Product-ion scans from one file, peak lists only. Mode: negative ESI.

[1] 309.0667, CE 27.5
m/z,rel_int
58.995,3
59.012,11
70.995,14
74.990,4
91.029,3
108.055,5
133.051,100
136.990,4
140.028,2
205.055,65
206.057,2
217.055,3
218.062,2
247.066,31
291.056,2
309.069,16

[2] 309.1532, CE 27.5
m/z,rel_int
148.052,74
149.055,2
179.016,10
180.042,100
181.046,3
309.151,8

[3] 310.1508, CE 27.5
m/z,rel_int
59.012,50
71.012,42
85.028,4
88.039,3
89.023,69
101.023,12
113.023,12
119.034,8
130.050,5
130.086,100
131.034,5
131.090,2
143.034,3
145.061,2
149.044,3
161.045,4
179.055,12

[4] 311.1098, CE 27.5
m/z,rel_int
70.028,8
71.024,3
72.008,4
95.024,6
111.019,3
113.034,36
114.018,28
131.045,100

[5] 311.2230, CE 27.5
m/z,rel_int
58.005,12
59.012,3
109.065,2
127.075,7
168.914,3
170.883,1
170.911,1
179.144,1
183.138,27
184.142,1
195.138,1
213.149,9
223.135,2
241.145,9
250.989,1
275.203,3
293.213,12
311.223,100

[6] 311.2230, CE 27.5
m/z,rel_int
58.005,9
59.012,3
109.028,1
109.065,2
127.075,6
152.936,1
168.913,3
170.911,1
183.138,25
186.801,1
195.139,3
213.149,7
223.134,2
241.144,8
275.201,2
283.252,1
293.214,8
311.223,100

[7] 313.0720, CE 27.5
m/z,rel_int
59.012,4
121.028,100
181.065,4
225.055,7
313.072,14

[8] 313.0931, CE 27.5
m/z,rel_int
55.017,3
57.033,2
59.012,33
71.012,20
72.992,2
73.028,9
83.012,8
85.028,16
87.007,2
95.012,2
99.007,3
101.023,19
107.049,12
113.023,7
133.049,3
151.039,40
253.093,2
313.093,100

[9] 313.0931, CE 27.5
m/z,rel_int
55.017,3
57.033,2
59.012,41
60.016,2
71.012,14
73.028,8
83.012,5
85.028,11
87.007,2
87.044,2
99.007,2
101.023,15
107.049,13
113.023,4
133.049,6
151.039,34
253.093,6
313.093,100

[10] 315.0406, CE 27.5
m/z,rel_int
59.012,6
93.033,5
106.041,15
107.049,24
108.020,2
121.028,3
213.092,46
214.095,2
257.082,100
258.086,8
315.042,10

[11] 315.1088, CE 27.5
m/z,rel_int
59.012,95
71.012,44
72.992,2
83.012,3
85.028,9
89.023,58
95.012,3
101.023,29
113.023,19
119.034,27
123.044,3
135.044,82
136.048,3
153.055,3
161.044,3
179.055,3
254.856,3
315.109,100

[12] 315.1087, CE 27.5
m/z,rel_int
59.012,100
71.012,9
73.028,2
85.028,4
93.033,18
99.008,2
101.023,5
113.023,4
120.995,15
130.086,2
134.036,4
149.060,2
161.044,18

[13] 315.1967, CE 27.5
m/z,rel_int
59.012,9
95.049,6
109.065,3
141.091,2
145.065,2
147.081,4
161.096,4
163.112,37
165.127,15
189.128,21
191.143,3
203.143,2
217.159,44
243.175,3
271.207,48
272.210,4
297.185,4
315.197,100

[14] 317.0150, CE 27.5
m/z,rel_int
55.018,6
59.013,7
71.012,13
83.012,11
87.007,11
99.007,5
115.002,8
124.987,3
128.034,3
142.998,4
145.013,9
150.041,12
152.982,4
154.998,100
170.993,16
173.008,98
282.084,7
317.015,4

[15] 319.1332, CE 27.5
m/z,rel_int
58.028,9
59.012,81
70.028,30
71.049,24
87.055,7
97.039,5
118.032,5
128.070,36
129.066,12
130.032,31
146.081,89
147.058,5
199.108,5
217.119,17
229.102,5
259.111,13
277.123,100
319.135,5

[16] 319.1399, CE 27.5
m/z,rel_int
57.033,4
59.012,95
71.012,71
73.028,17
83.012,12
85.028,30
87.007,3
89.023,45
95.012,5
99.007,7
101.023,69
113.023,34
119.034,19
139.075,7
159.029,4
161.045,15
275.150,10
319.140,100

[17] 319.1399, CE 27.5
m/z,rel_int
57.033,4
59.012,83
71.012,57
73.028,19
83.012,11
85.028,26
87.007,3
89.023,34
95.012,5
99.007,7
101.023,58
113.023,27
119.034,15
139.075,8
159.029,3
161.045,12
275.150,9
319.140,100

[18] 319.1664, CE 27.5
m/z,rel_int
58.029,5
59.013,14
72.008,3
91.054,13
112.076,3
129.102,66
147.044,25
153.102,3
154.086,11
164.071,62
169.123,4
171.113,55
199.134,5
233.166,31
234.171,3
245.140,8
275.239,5
319.167,100

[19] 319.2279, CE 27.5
m/z,rel_int
57.033,10
99.044,98
125.096,8
151.111,2
191.144,8
193.123,27
275.238,10
301.217,9
319.228,100

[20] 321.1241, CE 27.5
m/z,rel_int
59.012,25
99.080,3
148.088,3
149.060,7
151.112,2
163.112,6
165.128,28
189.127,4
191.143,10
219.175,11
231.139,3
245.154,5
263.165,94
264.169,3
277.180,2
321.125,100

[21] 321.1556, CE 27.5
m/z,rel_int
58.005,1
59.012,44
71.012,22
72.992,1
73.028,2
83.012,2
85.028,5
87.007,1
89.023,21
95.012,1
97.028,1
101.023,16
113.023,8
119.033,6
141.091,11
159.102,9
180.780,1
321.156,100

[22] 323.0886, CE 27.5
m/z,rel_int
59.012,8
68.013,3
70.028,5
78.958,4
86.023,4
96.959,92
99.007,7
114.018,100
124.003,5
174.040,38
203.082,3
251.075,4
263.068,12
323.089,57

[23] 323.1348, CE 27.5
m/z,rel_int
59.012,100
71.012,5
78.958,2
85.028,2
89.023,3
101.023,4
113.023,2
161.045,4
263.114,7

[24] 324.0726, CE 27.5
m/z,rel_int
59.012,11
85.028,18
109.028,7
110.023,7
111.008,23
123.044,24
124.006,7
129.018,10
130.086,15
148.039,8
149.048,14
150.055,100
163.112,15
176.035,8
194.082,8
218.082,37
262.072,60
324.072,16

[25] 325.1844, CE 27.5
m/z,rel_int
79.956,1
119.049,1
163.112,2
183.011,40
184.019,13
197.027,2
216.009,4
281.248,3
325.184,100

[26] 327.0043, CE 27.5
m/z,rel_int
107.013,3
117.033,10
134.046,5
149.023,5
151.003,6
225.055,2
269.046,100
270.049,5

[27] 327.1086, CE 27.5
m/z,rel_int
59.012,18
93.033,6
121.065,7
134.046,3
165.055,100
166.058,3

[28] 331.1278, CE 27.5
m/z,rel_int
59.012,9
74.023,3
82.028,2
84.044,5
91.054,4
99.055,5
101.071,2
109.039,7
127.050,43
128.034,6
231.113,6
249.124,100
250.128,5

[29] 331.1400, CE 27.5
m/z,rel_int
59.012,100
71.012,68
72.992,4
73.028,9
83.012,7
85.028,19
87.007,4
89.023,87
95.012,5
99.007,4
101.023,54
113.023,34
119.034,38
143.034,4
161.044,8
179.055,7
287.150,4
331.137,4

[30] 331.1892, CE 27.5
m/z,rel_int
59.012,25
249.186,100
250.190,5
331.190,15

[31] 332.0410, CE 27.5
m/z,rel_int
61.987,100
269.045,8

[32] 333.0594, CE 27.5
m/z,rel_int
78.958,95
96.968,23
152.995,77
171.005,9
241.012,40
259.023,3
333.059,100

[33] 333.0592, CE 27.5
m/z,rel_int
59.012,2
61.987,7
71.012,2
73.010,3
78.958,100
89.023,2
96.968,23
152.071,2
152.995,78
171.005,10
241.012,38
259.023,2
333.060,99

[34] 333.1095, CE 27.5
m/z,rel_int
59.012,9
83.049,4
101.023,5
112.937,5
125.060,5
132.044,7
150.055,6
212.059,7
213.067,9
227.082,28
228.089,37
229.098,8
243.114,8
271.109,100
272.113,10
275.093,5
289.120,42
333.108,5

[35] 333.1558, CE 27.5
m/z,rel_int
57.033,4
59.012,34
71.012,35
73.028,21
83.012,12
85.028,23
86.000,2
87.008,2
89.023,4
95.013,2
99.007,7
101.023,47
113.023,16
159.029,3
161.045,8
275.151,5
289.166,7
333.156,100

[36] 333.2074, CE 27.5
m/z,rel_int
57.033,10
59.012,43
69.033,33
83.049,11
95.049,13
111.080,30
173.132,12
189.128,10
193.123,100
205.122,14
207.138,14
217.123,10
221.118,15
223.134,29
235.134,20
246.126,32
315.196,17
333.207,27

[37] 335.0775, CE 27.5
m/z,rel_int
59.012,4
83.049,2
91.054,3
93.033,12
111.044,4
133.029,5
134.036,3
135.044,100
136.047,3
137.023,6
155.034,3
161.023,16
173.045,3
179.034,82
273.124,3
335.078,17

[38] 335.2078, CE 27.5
m/z,rel_int
59.012,3
101.059,2
123.031,18
124.039,5
134.060,46
135.044,2
138.055,100
139.058,2
149.095,3
152.071,6
179.034,2
182.045,6
183.054,3
184.061,6
335.208,42

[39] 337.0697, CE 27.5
m/z,rel_int
59.012,52
61.987,15
71.012,10
85.028,6
93.033,52
96.959,11
99.007,7
114.055,7
115.039,10
128.034,7
137.023,100
183.036,11
184.044,9
264.002,9
275.126,7
277.094,13
301.957,10
337.072,6

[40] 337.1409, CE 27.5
m/z,rel_int
59.012,34
71.012,3
82.028,3
94.028,43
96.044,11
108.044,28
110.060,6
121.052,4
122.060,9
124.075,58
136.076,100
138.055,27
156.066,3
168.066,93
180.066,21
190.123,4
277.119,54
319.130,18

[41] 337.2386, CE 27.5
m/z,rel_int
59.012,2
85.064,1
115.039,1
127.112,1
163.112,1
165.127,1
171.102,15
251.165,12
319.228,5
335.222,1
337.239,100

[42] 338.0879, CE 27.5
m/z,rel_int
61.987,100
107.049,2
213.092,3
257.082,6
275.093,6

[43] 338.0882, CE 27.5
m/z,rel_int
61.987,100
107.049,2
213.092,3
257.082,7
275.093,5

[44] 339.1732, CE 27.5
m/z,rel_int
59.012,3
79.956,4
117.133,2
119.049,4
170.004,3
183.011,100
184.016,4
197.027,41
211.043,3
225.058,4
253.091,4
277.253,3
311.225,2

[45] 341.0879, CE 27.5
m/z,rel_int
59.012,5
71.012,3
89.023,5
134.036,4
135.044,100
136.047,2
179.034,94
180.038,3
341.085,12

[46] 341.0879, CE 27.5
m/z,rel_int
59.012,22
71.012,14
85.028,2
89.023,21
101.023,9
113.023,6
119.034,7
134.036,5
135.044,97
136.048,2
161.045,3
179.034,100
179.054,7
180.038,2
341.088,11

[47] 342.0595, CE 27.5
m/z,rel_int
59.012,5
61.987,5
71.012,2
72.992,4
75.007,12
89.023,6
93.033,4
101.023,2
106.041,15
107.049,26
108.020,2
121.028,3
213.092,42
214.095,2
257.082,100
258.085,5
306.111,2
342.060,7

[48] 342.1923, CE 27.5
m/z,rel_int
59.012,15
61.987,3
89.023,4
102.055,96
128.034,91
146.045,100
213.149,22
240.244,4
296.158,4
298.203,5
324.182,6
342.193,91

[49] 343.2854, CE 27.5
m/z,rel_int
59.012,100
283.265,5
343.285,90

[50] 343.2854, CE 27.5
m/z,rel_int
59.012,1
72.992,33
75.007,24
255.234,1
343.286,100

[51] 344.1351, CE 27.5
m/z,rel_int
59.012,30
71.012,29
72.008,14
89.023,43
101.023,10
113.023,9
119.034,7
131.033,3
143.033,2
147.044,46
161.044,3
164.071,100
165.074,3
179.055,9

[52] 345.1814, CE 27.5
m/z,rel_int
72.992,16
74.961,3
75.007,15
106.041,6
119.049,16
121.028,8
133.065,4
249.186,3
287.223,55
288.226,3
301.254,100
302.257,4
345.181,20

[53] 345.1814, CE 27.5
m/z,rel_int
59.012,7
72.992,27
74.960,3
75.007,23
119.049,4
121.028,2
211.206,2
241.217,2
287.223,100
288.226,4
301.254,18
345.181,28

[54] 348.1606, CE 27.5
m/z,rel_int
93.033,2
95.049,5
106.041,5
107.049,2
121.028,5
122.036,9
123.044,96
124.047,3
135.044,17
212.108,8
224.108,2
348.161,100

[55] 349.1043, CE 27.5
m/z,rel_int
94.065,14
108.044,5
122.060,100
123.063,2
136.039,4
147.055,2
148.076,6
166.050,16
200.108,2
216.103,3
217.134,27
243.114,31
261.124,23
287.104,15
305.115,15

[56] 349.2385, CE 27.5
m/z,rel_int
57.033,6
71.012,12
72.020,20
73.028,14
87.044,100
99.044,5
109.065,5
139.075,25
153.091,19
153.127,8
205.196,14
233.228,7
261.222,32
269.229,8
277.218,14
287.239,21
303.233,6
305.249,61

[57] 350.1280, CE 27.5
m/z,rel_int
59.012,6
86.023,9
90.984,100
167.107,20
171.102,5
178.017,12
183.084,3
185.118,5
201.095,53
219.106,17
245.085,21
263.096,36
288.128,9
306.138,4
332.116,7
350.128,14

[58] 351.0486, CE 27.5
m/z,rel_int
107.013,4
117.033,13
149.023,6
151.003,7
225.055,3
269.046,100
270.049,6

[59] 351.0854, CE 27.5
m/z,rel_int
59.012,34
71.012,15
72.008,3
78.957,3
85.028,3
89.023,21
96.959,4
96.968,6
101.023,13
113.023,8
116.049,12
119.034,9
135.044,24
142.065,4
151.039,4
203.082,32
315.109,100
316.111,3

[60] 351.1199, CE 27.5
m/z,rel_int
122.060,20
136.039,36
138.055,40
150.055,37
152.071,14
195.053,15
197.118,14
215.128,18
227.082,17
228.087,24
229.097,14
231.124,15
243.114,13
246.113,17
259.119,27
271.109,100
277.129,89
289.119,79

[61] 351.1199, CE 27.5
m/z,rel_int
98.023,11
110.023,24
136.039,21
136.076,100
140.034,29
152.034,13
154.050,14
170.045,95
216.103,9
227.082,10
228.089,13
229.098,11
234.113,9
247.109,21
259.109,16
271.109,24
289.120,23
351.120,19

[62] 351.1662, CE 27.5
m/z,rel_int
59.012,15
71.012,10
73.028,30
83.013,2
85.028,6
89.023,3
101.023,10
113.023,4
124.039,2
125.060,2
153.055,8
161.045,2
171.102,3
189.112,5
196.060,5
291.100,3
315.108,3
351.167,100

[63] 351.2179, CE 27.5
m/z,rel_int
57.033,10
59.012,12
69.033,4
71.012,2
83.049,2
84.020,4
85.028,36
97.028,2
97.065,4
113.023,2
149.096,4
167.107,54
191.143,3
192.958,12
207.139,5
223.134,2
235.133,5
351.218,100

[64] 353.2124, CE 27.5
m/z,rel_int
163.112,96
164.115,4
177.091,74
178.095,2
353.212,100

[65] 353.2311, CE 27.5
m/z,rel_int
96.959,2
183.011,5
223.206,4
225.222,52
226.225,3
271.228,100
272.231,4

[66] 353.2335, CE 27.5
m/z,rel_int
59.012,6
125.096,6
127.111,3
165.127,3
170.058,3
171.102,100
172.105,3
173.045,2
179.107,11
181.123,38
183.012,2
195.102,2
263.165,11
317.212,7
335.223,6
353.235,5

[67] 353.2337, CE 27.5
m/z,rel_int
57.033,8
59.012,11
69.033,5
73.028,3
83.049,3
84.020,2
85.028,31
149.096,5
152.917,3
167.107,59
191.144,4
194.928,4
194.956,6
223.134,4
226.886,2
235.134,5
309.207,3
353.234,100

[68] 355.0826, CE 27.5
m/z,rel_int
59.012,76
71.048,12
119.049,15
121.028,100
174.103,16
199.006,25
311.093,98
312.160,34
355.082,56

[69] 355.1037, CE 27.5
m/z,rel_int
59.012,3
134.036,70
137.023,7
139.039,2
149.060,19
175.039,2
178.026,34
193.050,100
194.054,2
319.141,2

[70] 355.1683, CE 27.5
m/z,rel_int
57.033,20
59.012,86
79.956,17
125.847,17
145.098,37
183.012,70
199.007,46
206.897,16
241.883,18
251.240,35
311.260,100

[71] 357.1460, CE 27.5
m/z,rel_int
75.007,9
106.065,14
121.028,11
122.036,58
137.023,5
154.026,7
174.091,4
228.103,6
241.099,4
294.114,11
295.144,4
296.129,19
313.120,5
313.157,4
321.124,5
339.135,39
340.117,7
357.146,100

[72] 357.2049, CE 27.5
m/z,rel_int
59.012,26
231.212,6
275.202,100
276.206,5
357.205,15

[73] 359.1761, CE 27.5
m/z,rel_int
59.012,16
75.007,4
220.082,2
257.227,10
301.218,28
302.221,3
359.176,100

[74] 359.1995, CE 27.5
m/z,rel_int
56.068,9
59.012,100
61.987,13
71.012,36
83.959,11
174.991,18
194.928,17
194.955,36
201.025,23
217.002,96
276.932,20
334.993,15
337.206,16

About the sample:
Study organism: Marchantia polymorpha
MS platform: Q Exactive
Study: Reference metabolome of Marchantia polymorpha, several tissues, redundant spectra removed
